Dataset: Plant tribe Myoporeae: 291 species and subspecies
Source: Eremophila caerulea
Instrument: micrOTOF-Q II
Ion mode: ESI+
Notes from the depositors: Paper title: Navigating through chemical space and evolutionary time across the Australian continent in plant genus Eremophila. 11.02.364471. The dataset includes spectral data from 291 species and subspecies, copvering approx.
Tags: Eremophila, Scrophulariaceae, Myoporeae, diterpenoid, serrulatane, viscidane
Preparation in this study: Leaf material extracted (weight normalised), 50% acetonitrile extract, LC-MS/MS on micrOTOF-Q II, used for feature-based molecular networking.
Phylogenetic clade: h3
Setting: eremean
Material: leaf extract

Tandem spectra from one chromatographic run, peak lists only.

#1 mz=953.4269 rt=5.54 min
m=478.2273;h=6
m=477.2346;h=24
m=460.2281;h=21
m=459.2227;h=100
m=441.2069;h=5
m=330.1801;h=4
m=329.1596;h=17
m=312.1511;h=9
m=311.1486;h=69
m=167.1080;h=7
m=149.0805;h=5

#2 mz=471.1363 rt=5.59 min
m=325.1040;h=8
m=251.1344;h=5
m=177.0519;h=5
m=164.0411;h=12
m=163.0396;h=100
m=145.0303;h=5
m=129.0555;h=16
m=85.0841;h=5
m=85.0272;h=30
m=72.0525;h=7
m=71.0496;h=15

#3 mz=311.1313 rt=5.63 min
m=293.1433;h=5
m=167.1044;h=18
m=150.0995;h=13
m=149.0953;h=100
m=147.0502;h=6
m=131.9507;h=4
m=131.0841;h=7
m=127.0312;h=7
m=125.0754;h=4
m=122.1054;h=5
m=121.1005;h=49
m=111.0435;h=6
m=109.0265;h=15
m=105.0706;h=9
m=99.0425;h=7
m=94.0756;h=6
m=93.0711;h=55
m=85.0271;h=16
m=81.0323;h=15
m=79.0543;h=20
m=67.0548;h=4

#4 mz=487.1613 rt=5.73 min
m=340.1177;h=4
m=339.1044;h=14
m=321.1023;h=7
m=195.0648;h=4
m=178.0579;h=13
m=177.0569;h=100

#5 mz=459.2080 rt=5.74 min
m=311.1490;h=24
m=293.1370;h=13
m=167.1069;h=19
m=150.0996;h=9
m=149.0961;h=100
m=121.1022;h=5

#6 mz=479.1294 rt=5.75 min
m=330.1648;h=7
m=329.1585;h=12
m=326.0901;h=6
m=325.0923;h=9
m=312.1502;h=12
m=311.1468;h=40
m=293.1363;h=11
m=168.1082;h=8
m=167.1069;h=37
m=164.0457;h=6
m=163.0412;h=54
m=150.1004;h=15
m=149.0964;h=100
m=145.0483;h=4
m=121.1007;h=5
m=113.0591;h=4
m=93.0714;h=4
m=81.0711;h=11

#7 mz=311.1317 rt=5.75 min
m=167.1078;h=17
m=150.1018;h=10
m=149.0958;h=100
m=131.0858;h=5
m=127.0370;h=4
m=122.1025;h=6
m=121.1003;h=32
m=119.0856;h=4
m=107.0457;h=4
m=105.0673;h=6
m=97.0294;h=7
m=93.0714;h=47
m=91.0584;h=6
m=85.0279;h=10
m=81.0334;h=11
m=79.0534;h=14
m=77.0356;h=4
m=69.0381;h=5

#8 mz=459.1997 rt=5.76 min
m=311.1481;h=26
m=293.1389;h=9
m=167.1065;h=25
m=150.0987;h=9
m=149.0961;h=100
m=121.1010;h=7

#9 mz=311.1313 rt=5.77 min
m=167.1063;h=15
m=163.0377;h=5
m=150.1050;h=5
m=149.0966;h=100
m=131.0848;h=4
m=125.0576;h=4
m=122.1034;h=4
m=121.1015;h=40
m=111.0425;h=6
m=109.0293;h=8
m=93.0692;h=51
m=85.0255;h=9
m=81.0321;h=11
m=79.0522;h=21
m=77.0377;h=6
m=69.0341;h=6

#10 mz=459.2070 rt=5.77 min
m=311.1487;h=23
m=293.1377;h=11
m=167.1069;h=19
m=150.1012;h=10
m=149.0960;h=100
m=121.1003;h=4

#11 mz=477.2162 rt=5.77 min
m=329.1582;h=17
m=312.1513;h=7
m=311.1488;h=44
m=293.1374;h=11
m=168.1080;h=5
m=167.1073;h=39
m=163.0381;h=16
m=150.1002;h=10
m=149.0960;h=100
m=127.0381;h=4
m=121.1016;h=5
m=81.0703;h=7

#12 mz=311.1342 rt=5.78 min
m=167.1068;h=16
m=150.0991;h=12
m=149.0974;h=100
m=131.0839;h=6
m=122.1048;h=5
m=121.0994;h=49
m=111.0443;h=6
m=109.0342;h=7
m=107.0489;h=5
m=105.0698;h=7
m=99.0412;h=5
m=97.0272;h=4
m=93.0711;h=49
m=85.0286;h=10
m=81.0345;h=13
m=79.0539;h=22
m=69.0335;h=8

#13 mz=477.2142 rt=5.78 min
m=330.1630;h=5
m=329.1605;h=19
m=312.1524;h=9
m=311.1490;h=39
m=293.1386;h=12
m=167.1077;h=44
m=163.0391;h=17
m=150.1013;h=13
m=149.0962;h=100
m=145.0497;h=5
m=131.0702;h=4
m=121.0987;h=5
m=81.0705;h=9

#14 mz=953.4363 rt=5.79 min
m=478.2489;h=5
m=477.2350;h=26
m=461.2284;h=7
m=460.2192;h=22
m=459.2229;h=100
m=329.1613;h=19
m=325.0964;h=4
m=312.1490;h=9
m=311.1483;h=71

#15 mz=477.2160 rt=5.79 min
m=329.1593;h=16
m=312.1551;h=5
m=311.1494;h=42
m=293.1387;h=12
m=168.1109;h=4
m=167.1064;h=40
m=163.0391;h=11
m=150.0996;h=10
m=149.0962;h=100
m=131.0703;h=4
m=121.1010;h=6
m=81.0698;h=8

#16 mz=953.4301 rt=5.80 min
m=478.2373;h=8
m=477.2316;h=19
m=461.2269;h=5
m=460.2290;h=30
m=459.2230;h=100
m=441.2054;h=7
m=330.1584;h=5
m=329.1599;h=22
m=312.1527;h=14
m=311.1487;h=80
m=149.0885;h=6

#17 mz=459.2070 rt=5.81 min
m=311.1501;h=20
m=293.1376;h=10
m=167.1072;h=19
m=150.1006;h=8
m=149.0963;h=100
m=121.1024;h=4

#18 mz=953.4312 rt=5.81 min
m=478.2343;h=8
m=477.2323;h=25
m=460.2277;h=26
m=459.2218;h=100
m=441.2118;h=8
m=329.1591;h=26
m=312.1516;h=12
m=311.1483;h=83
m=293.1367;h=5
m=167.1080;h=4
m=149.0895;h=5

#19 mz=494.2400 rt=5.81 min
m=330.1720;h=10
m=329.1596;h=36
m=312.1531;h=15
m=311.1500;h=77
m=293.1345;h=17
m=168.1083;h=11
m=167.1065;h=63
m=150.0998;h=13
m=149.0959;h=100
m=121.1035;h=10
m=81.0698;h=10

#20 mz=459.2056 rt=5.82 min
m=311.1502;h=24
m=293.1388;h=10
m=167.1068;h=23
m=150.0992;h=12
m=149.0964;h=100
m=121.1019;h=5

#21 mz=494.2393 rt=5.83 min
m=330.1686;h=10
m=329.1581;h=26
m=312.1509;h=13
m=311.1500;h=77
m=293.1390;h=18
m=167.1070;h=62
m=150.0987;h=12
m=149.0953;h=100
m=121.1010;h=10
m=81.0695;h=7

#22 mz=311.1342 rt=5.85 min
m=167.1079;h=15
m=150.0998;h=12
m=149.0958;h=100
m=121.1003;h=40
m=111.0415;h=8
m=109.0303;h=10
m=107.0862;h=6
m=107.0483;h=4
m=105.0712;h=5
m=99.0404;h=5
m=93.0700;h=55
m=93.0334;h=5
m=85.0276;h=16
m=81.0343;h=11
m=79.0530;h=13
m=77.0368;h=5
m=69.0338;h=8
m=67.0561;h=7

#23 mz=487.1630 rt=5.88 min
m=339.1062;h=12
m=321.0957;h=9
m=178.0578;h=18
m=177.0543;h=100
m=145.0298;h=5

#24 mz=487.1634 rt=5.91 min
m=339.1087;h=14
m=321.0935;h=9
m=178.0589;h=12
m=177.0544;h=100
m=145.0318;h=5

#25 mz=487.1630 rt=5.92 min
m=339.1061;h=13
m=321.1001;h=6
m=178.0579;h=13
m=177.0550;h=100

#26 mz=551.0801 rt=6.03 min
m=304.0492;h=19
m=303.0494;h=100
m=177.0651;h=14

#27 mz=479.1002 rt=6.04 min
m=325.0882;h=23
m=318.0704;h=9
m=317.0655;h=60
m=181.0501;h=4
m=164.0415;h=15
m=163.0392;h=100
m=149.0959;h=5

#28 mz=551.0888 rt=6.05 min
m=551.0898;h=4
m=304.0507;h=26
m=303.0515;h=100
m=177.0557;h=10

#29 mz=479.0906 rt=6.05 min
m=326.0913;h=5
m=325.0901;h=24
m=319.0778;h=4
m=318.0664;h=10
m=317.0663;h=68
m=164.0454;h=9
m=163.0393;h=100
m=149.0941;h=6
m=97.0267;h=6

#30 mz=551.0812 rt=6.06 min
m=305.0596;h=4
m=304.0469;h=17
m=303.0495;h=100
m=177.0549;h=23
